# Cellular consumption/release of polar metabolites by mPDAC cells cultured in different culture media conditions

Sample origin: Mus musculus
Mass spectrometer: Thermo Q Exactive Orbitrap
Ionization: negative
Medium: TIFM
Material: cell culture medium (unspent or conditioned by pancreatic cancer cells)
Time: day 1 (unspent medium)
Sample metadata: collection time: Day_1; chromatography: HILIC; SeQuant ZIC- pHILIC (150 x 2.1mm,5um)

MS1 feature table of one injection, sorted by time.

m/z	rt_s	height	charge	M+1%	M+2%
225.874	113	6.4e4	-	-	-
255.275	115	2.3e5	-	-	-
715.617	115	2.1e5	-	-	-
752.645	115	1.7e5	-	-	-
159.532	115	1.5e5	-	-	-
159.414	115	1.4e5	-	-	-
168.752	115	1.4e5	-	-	-
751.634	115	1.3e5	-	-	-
329.252	115	1.1e5	-	-	-
107.594	115	1.1e5	-	-	-
149.316	115	1.1e5	-	-	-
230.305	115	1.0e5	-	-	-
119.313	115	1.0e5	-	-	-
192.224	115	1.0e5	-	-	-
173.091	115	1.0e5	-	-	-
375.268	115	9.8e4	-	-	-
385.336	115	9.6e4	-	-	-
130.847	115	9.4e4	-	-	-
108.137	115	9.2e4	-	-	-
77.288	115	8.4e4	-	-	-
197.527	115	8.4e4	-	-	-
353.218	115	7.0e4	-	-	-
91.714	115	6.9e4	-	-	-
71.795	115	6.8e4	-	-	-
350.360	116	1.7e5	-	-	-
210.349	116	1.5e5	-	-	-
655.468	116	1.3e5	-	-	-
368.250	116	1.3e5	-	-	-
188.422	116	1.3e5	-	-	-
188.418	116	1.2e5	-	-	-
797.737	116	1.2e5	-	-	-
287.174	116	1.1e5	-	-	-
469.730	116	1.1e5	-	-	-
133.054	116	9.9e4	-	-	-
384.521	116	9.7e4	-	-	-
165.602	116	9.6e4	-	-	-
117.436	116	9.6e4	-	-	-
152.011	116	9.4e4	-	-	-
94.328	116	9.4e4	-	-	-
144.138	116	9.2e4	-	-	-
176.458	116	8.9e4	-	-	-
167.017	116	8.2e4	-	-	-
167.022	116	8.2e4	-	-	-
90.031	116	8.0e4	-	-	-
138.024	116	7.4e4	-	-	-
102.876	116	7.3e4	-	-	-
90.447	116	7.1e4	-	-	-
712.586	117	2.1e5	-	-	-
239.142	117	1.9e5	-	-	-
70.818	117	1.9e5	-	-	-
294.277	117	1.7e5	-	-	-
279.235	117	1.7e5	-	-	-
683.501	117	1.7e5	-	-	-
355.269	117	1.6e5	-	-	-
224.237	117	1.5e5	-	-	-
283.287	117	1.5e5	-	-	-
216.296	117	1.4e5	-	-	-
205.874	117	1.4e5	-	-	-
700.444	117	1.3e5	-	-	-
92.471	117	1.3e5	-	-	-
221.007	117	1.2e5	-	-	-
775.627	117	1.1e5	-	-	-
699.305	117	1.1e5	-	-	-
136.087	117	1.1e5	-	-	-
146.692	117	1.0e5	-	-	-
144.137	117	9.9e4	-	-	-
115.603	117	9.0e4	-	-	-
74.531	117	8.1e4	-	-	-
98.940	117	7.8e4	-	-	-
97.989	117	7.7e4	-	-	-
94.773	117	7.6e4	-	-	-
113.812	117	7.4e4	-	-	-
72.391	117	7.0e4	-	-	-
96.133	117	6.6e4	-	-	-
83.743	117	6.5e4	-	-	-
279.166	118	2.6e5	-	-	-
376.318	118	2.5e5	-	-	-
303.235	118	2.3e5	-	-	-
553.724	118	2.3e5	-	-	-
392.269	118	2.0e5	-	-	-
755.664	118	1.9e5	-	-	-
857.688	118	1.8e5	-	-	-
865.170	118	1.7e5	-	-	-
523.383	118	1.6e5	-	-	-
433.159	118	1.5e5	-	-	-
410.225	118	1.5e5	-	-	-
128.692	118	1.3e5	-	-	-
104.413	118	1.2e5	-	-	-
245.160	118	1.2e5	-	-	-
74.232	118	1.2e5	-	-	-
340.998	118	1.2e5	-	-	-
613.548	118	1.1e5	-	-	-
260.772	118	1.0e5	-	-	-
201.636	118	9.6e4	-	-	-
125.903	118	8.7e4	-	-	-
86.410	118	8.7e4	-	-	-
97.521	118	8.7e4	-	-	-
162.540	118	8.5e4	-	-	-
85.196	118	8.4e4	-	-	-
115.936	118	8.2e4	-	-	-
